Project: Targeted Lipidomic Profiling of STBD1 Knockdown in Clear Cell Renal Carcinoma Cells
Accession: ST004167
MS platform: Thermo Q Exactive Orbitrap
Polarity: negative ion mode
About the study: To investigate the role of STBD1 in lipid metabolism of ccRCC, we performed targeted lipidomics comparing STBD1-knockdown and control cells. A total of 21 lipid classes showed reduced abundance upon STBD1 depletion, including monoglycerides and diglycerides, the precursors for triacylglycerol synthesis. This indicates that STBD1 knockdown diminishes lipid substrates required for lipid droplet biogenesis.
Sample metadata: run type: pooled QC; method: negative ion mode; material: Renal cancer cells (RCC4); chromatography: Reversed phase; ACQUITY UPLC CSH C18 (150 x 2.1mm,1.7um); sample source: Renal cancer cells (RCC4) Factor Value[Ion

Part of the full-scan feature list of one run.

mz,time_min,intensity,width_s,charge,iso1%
567.770,20.23,1.8e4,35,-,-
436.860,20.23,1.6e4,46,-,-
212.911,20.23,1.5e4,120,-,-
297.817,20.23,1.5e4,56,-,-
375.910,20.23,1.4e4,16,-,-
221.889,20.26,9.7e4,78,-,-
502.850,20.26,8.4e4,105,-,-
288.859,20.26,7.9e4,156,-,-
434.862,20.26,7.4e4,114,-,-
376.904,20.26,6.4e4,123,-,-
422.837,20.26,5.4e4,130,-,-
694.787,20.26,5.3e4,77,-,-
240.929,20.26,5.2e4,84,-,-
618.768,20.26,4.9e4,94,-,-
276.833,20.26,4.1e4,154,-,-
499.783,20.26,2.6e4,27,-,-
254.780,20.26,2.6e4,81,-,-
351.135,20.26,2.6e4,201,-,-
303.852,20.26,2.5e4,102,-,-
420.038,20.26,2.5e4,67,-,-
577.799,20.26,2.4e4,101,-,-
428.070,20.26,1.8e4,29,-,-
373.224,20.26,1.7e4,180,-,-
333.136,20.26,1.7e4,139,-,-
664.700,20.26,1.7e4,21,-,-
398.958,20.26,1.6e4,51,-,-
358.843,20.26,1.6e4,96,-,-
518.186,20.26,1.5e4,40,-,-
756.740,20.26,1.5e4,62,-,-
802.672,20.26,1.4e4,33,-,-
205.839,20.29,1.8e5,88,-,-
502.138,20.29,8.1e4,104,-,-
560.809,20.29,6.9e4,107,-,-
209.834,20.29,5.9e4,83,-,-
367.264,20.29,5.4e4,311,-,-
536.153,20.29,4.5e4,72,-,-
459.885,20.29,4.1e4,93,-,-
548.783,20.29,3.8e4,109,-,-
456.132,20.29,3.3e4,16,-,-
764.771,20.29,3.0e4,57,-,-
